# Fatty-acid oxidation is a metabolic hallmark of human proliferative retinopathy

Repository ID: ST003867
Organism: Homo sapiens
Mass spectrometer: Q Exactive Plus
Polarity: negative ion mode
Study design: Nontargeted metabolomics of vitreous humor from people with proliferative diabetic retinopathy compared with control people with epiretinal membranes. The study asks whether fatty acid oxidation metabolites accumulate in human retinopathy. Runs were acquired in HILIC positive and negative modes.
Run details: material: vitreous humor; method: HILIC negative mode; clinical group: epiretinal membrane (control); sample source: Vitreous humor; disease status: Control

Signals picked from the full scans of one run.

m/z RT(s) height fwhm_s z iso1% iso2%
76.970 341 1.7e6 3 - - -
108.996 341 1.7e6 16 - - -
119.017 341 9.4e5 4 - - -
274.105 342 2.0e5 5 - - -
175.036 342 3.3e5 6 - - -
158.989 342 2.6e5 47 - - -
115.004 342 2.3e5 1 - - -
172.950 342 1.7e5 13 - - -
172.965 343 1.6e5 4 - - -
135.030 343 8.0e5 16 - - -
214.079 343 1.6e5 9 - - -
119.017 344 8.8e5 2 - - -
408.284 344 3.3e5 203 - - -
90.986 344 2.3e5 45 - - -
115.004 344 2.2e5 2 - - -
390.255 344 4.7e5 140 - - -
71.014 345 1.7e5 6 - - -
157.994 345 1.6e5 5 - - -
476.292 345 1.8e5 83 - - -
115.004 346 2.3e5 2 - - -
214.082 346 2.6e5 16 - - -
141.023 346 3.8e5 20 - - -
119.017 347 8.5e5 3 - - -
116.929 347 4.3e5 27 - - -
175.036 347 2.5e5 6 - - -
141.022 347 5.4e5 6 - - -
96.976 348 1.6e6 8 - - -
76.970 348 1.5e6 6 - - -
213.075 348 2.3e5 3 - - -
172.965 348 1.8e5 13 - - -
132.996 348 3.6e5 66 - - -
175.036 348 2.6e5 3 - - -
172.951 349 1.5e5 7 - - -
76.970 350 1.5e6 2 - - -
141.012 350 3.2e5 8 - - -
115.004 350 2.0e5 5 - - -
71.014 350 1.6e5 9 - - -
119.017 351 8.3e5 3 - - -
141.012 351 2.7e5 8 - - -
157.033 352 1.5e5 17 - - -
76.970 352 1.5e6 2 - - -
141.020 352 6.7e5 1 - - -
141.025 352 1.5e5 1 - - -
108.996 352 1.5e6 3 - - -
175.036 352 2.8e5 12 - - -
212.065 352 3.2e5 18 - - -
141.012 352 3.0e5 7 - - -
172.951 353 1.5e5 10 - - -
76.970 355 1.7e6 9 - - -
108.996 355 1.5e6 22 - - -
119.017 355 8.0e5 2 - - -
119.017 357 8.6e5 2 - - -
213.075 358 2.3e5 7 - - -
214.079 358 1.5e5 14 - - -
127.001 359 1.9e6 3 - - -
172.965 359 1.8e5 23 - - -
141.012 360 2.3e5 5 - - -
115.004 360 1.7e5 6 - - -
119.017 360 8.2e5 6 1 4 -
116.929 360 4.8e5 9 - - -
141.012 361 3.0e5 4 - - -
175.036 361 3.1e5 22 - - -
172.950 361 1.7e5 8 - - -
509.313 361 1.4e5 3 - - -
105.019 361 1.4e6 9 - - -
99.007 361 1.2e6 2 - - -
493.318 361 6.1e5 154 - - -
175.037 362 2.6e5 10 - - -
450.276 362 2.0e5 9 - - -
260.974 362 1.8e5 34 - - -
449.292 362 3.7e5 138 - - -
433.297 362 1.7e6 175 - - -
254.961 362 5.5e5 174 - - -
116.929 362 5.1e5 7 - - -
141.012 362 2.6e5 6 - - -
115.004 362 1.7e5 2 - - -
467.302 363 2.9e5 128 - - -
135.030 364 6.6e5 20 - - -
99.006 364 1.2e6 2 - - -
127.001 365 1.9e6 4 - - -
96.976 365 1.3e6 12 - - -
119.017 365 7.6e5 2 - - -
141.023 365 2.9e5 22 - - -
635.360 365 1.9e5 59 - - -
115.004 365 1.6e5 4 - - -
213.075 366 2.3e5 2 - - -
212.089 366 1.5e5 11 - - -
71.014 366 1.5e5 8 - - -
99.006 366 1.2e6 2 - - -
141.024 366 2.4e5 1 - - -
127.001 366 1.7e6 3 - - -
141.012 367 2.7e5 8 - - -
138.020 367 2.1e5 198 - - -
172.966 370 1.9e5 14 - - -
115.004 371 1.5e5 3 - - -
270.935 372 1.5e5 44 - - -
127.001 372 1.5e6 1 - - -
119.017 372 7.4e5 24 - - -
175.036 373 2.7e5 8 - - -
141.012 373 2.4e5 4 - - -
